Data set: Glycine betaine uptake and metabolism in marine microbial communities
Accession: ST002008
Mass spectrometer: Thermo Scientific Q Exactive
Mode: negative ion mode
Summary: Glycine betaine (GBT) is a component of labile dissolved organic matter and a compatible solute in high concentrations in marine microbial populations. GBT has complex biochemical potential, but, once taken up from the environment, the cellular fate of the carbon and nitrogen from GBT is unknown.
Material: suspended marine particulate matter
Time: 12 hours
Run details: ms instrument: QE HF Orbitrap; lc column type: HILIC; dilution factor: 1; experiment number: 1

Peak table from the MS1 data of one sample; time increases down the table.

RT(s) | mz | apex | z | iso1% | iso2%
16 | 336.3276 | 2.1e5 | - | - | -
17 | 132.0557 | 3.6e5 | - | - | -
17 | 162.9593 | 3.4e5 | - | - | -
17 | 87.0440 | 3.2e5 | - | - | -
17 | 244.8749 | 3.2e5 | - | - | -
17 | 111.0553 | 1.5e5 | - | - | -
18 | 156.9203 | 1.4e5 | - | - | -
18 | 215.0739 | 4.6e5 | - | - | -
18 | 228.9317 | 3.8e5 | - | - | -
18 | 60.9788 | 2.3e5 | - | - | -
19 | 80.0106 | 2.7e5 | - | - | -
19 | 145.0510 | 2.5e5 | - | - | -
19 | 141.0004 | 1.8e5 | - | - | -
19 | 146.9652 | 1.6e5 | - | - | -
19 | 143.9147 | 1.5e5 | - | - | -
19 | 115.0390 | 1.1e5 | - | - | -
20 | 132.0557 | 4.6e5 | - | - | -
20 | 120.0557 | 3.7e5 | - | - | -
21 | 123.0554 | 2.5e5 | - | - | -
21 | 118.0400 | 1.9e5 | - | - | -
23 | 114.0185 | 1.9e5 | - | - | -
24 | 100.0393 | 3.0e5 | - | - | -
24 | 60.9789 | 2.1e5 | - | - | -
26 | 96.9687 | 1.8e5 | - | - | -
28 | 325.1847 | 1.1e5 | - | - | -
29 | 256.2365 | 3.1e5 | - | - | -
29 | 195.9053 | 1.7e5 | - | - | -
30 | 157.0116 | 1.1e5 | - | - | -
30 | 118.9317 | 9.2e4 | - | - | -
31 | 226.0542 | 3.0e5 | - | - | -
32 | 294.9039 | 1.7e5 | - | - | -
33 | 61.0361 | 2.5e5 | - | - | -
33 | 99.0189 | 1.7e5 | - | - | -
34 | 133.0510 | 2.6e5 | - | - | -
34 | 136.0506 | 1.9e5 | - | - | -
34 | 138.0663 | 1.5e5 | - | - | -
36 | 60.9778 | 2.2e5 | - | - | -
36 | 74.9926 | 1.2e5 | - | - | -
37 | 138.0188 | 9.9e4 | - | - | -
38 | 61.0169 | 2.7e5 | - | - | -
38 | 61.9989 | 1.7e5 | - | - | -
38 | 88.0028 | 1.3e5 | - | - | -
38 | 115.0391 | 1.2e5 | - | - | -
40 | 228.0814 | 2.3e5 | - | - | -
40 | 96.9589 | 1.4e5 | - | - | -
42 | 60.9794 | 3.2e5 | - | - | -
42 | 164.0346 | 2.1e5 | - | - | -
43 | 239.1398 | 1.2e5 | - | - | -
44 | 105.0447 | 3.8e5 | - | - | -
44 | 60.9784 | 2.4e5 | - | - | -
45 | 163.0617 | 3.4e5 | - | - | -
48 | 158.0075 | 4.9e5 | - | - | -
48 | 210.0591 | 4.3e5 | - | - | -
48 | 60.9668 | 3.0e5 | - | - | -
48 | 228.0717 | 2.4e5 | - | - | -
49 | 90.9703 | 1.5e5 | - | - | -
50 | 92.0494 | 2.0e5 | - | - | -
51 | 105.0447 | 3.4e5 | - | - | -
51 | 110.0349 | 2.9e5 | - | - | -
51 | 186.0780 | 2.1e5 | - | - | -
51 | 60.9741 | 1.8e5 | - | - | -
51 | 72.9920 | 1.2e5 | - | - | -
51 | 138.0188 | 1.2e5 | - | - | -
51 | 281.2489 | 1.1e5 | - | - | -
52 | 61.0099 | 1.5e5 | - | - | -
52 | 283.6299 | 1.3e5 | - | - | -
52 | 87.0076 | 1.2e5 | - | - | -
53 | 120.0557 | 5.3e5 | - | - | -
53 | 61.0359 | 3.1e5 | - | - | -
53 | 131.0353 | 2.6e5 | - | - | -
53 | 60.9796 | 2.5e5 | - | - | -
53 | 162.0666 | 1.8e5 | - | - | -
54 | 154.0866 | 1.5e5 | - | - | -
54 | 283.6373 | 1.4e5 | - | - | -
55 | 228.0672 | 2.3e5 | - | - | -
55 | 325.1849 | 1.2e5 | - | - | -
57 | 68.0130 | 5.0e5 | - | - | -
57 | 82.0286 | 4.3e5 | - | - | -
57 | 148.0507 | 3.7e5 | - | - | -
57 | 99.0188 | 3.7e5 | - | - | -
57 | 122.0349 | 2.3e5 | - | - | -
57 | 138.0663 | 2.2e5 | - | - | -
57 | 114.0186 | 2.0e5 | - | - | -
57 | 96.0556 | 1.5e5 | - | - | -
58 | 61.0270 | 3.6e5 | - | - | -
58 | 61.9983 | 2.0e5 | - | - | -
58 | 336.3278 | 1.4e5 | - | - | -
59 | 145.0511 | 5.5e5 | - | - | -
59 | 150.0665 | 3.0e5 | - | - | -
59 | 124.0507 | 2.7e5 | - | - | -
59 | 95.0240 | 2.5e5 | - | - | -
59 | 123.9011 | 1.4e5 | - | - | -
59 | 92.0243 | 5.6e5 | - | - | -
59 | 134.0350 | 4.1e5 | - | - | -
59 | 136.0507 | 3.5e5 | - | - | -
59 | 123.0554 | 3.4e5 | - | - | -
59 | 111.0553 | 3.1e5 | - | - | -
59 | 147.0668 | 2.7e5 | - | - | -
59 | 159.0668 | 2.5e5 | - | - | -
59 | 171.0669 | 2.5e5 | - | - | -
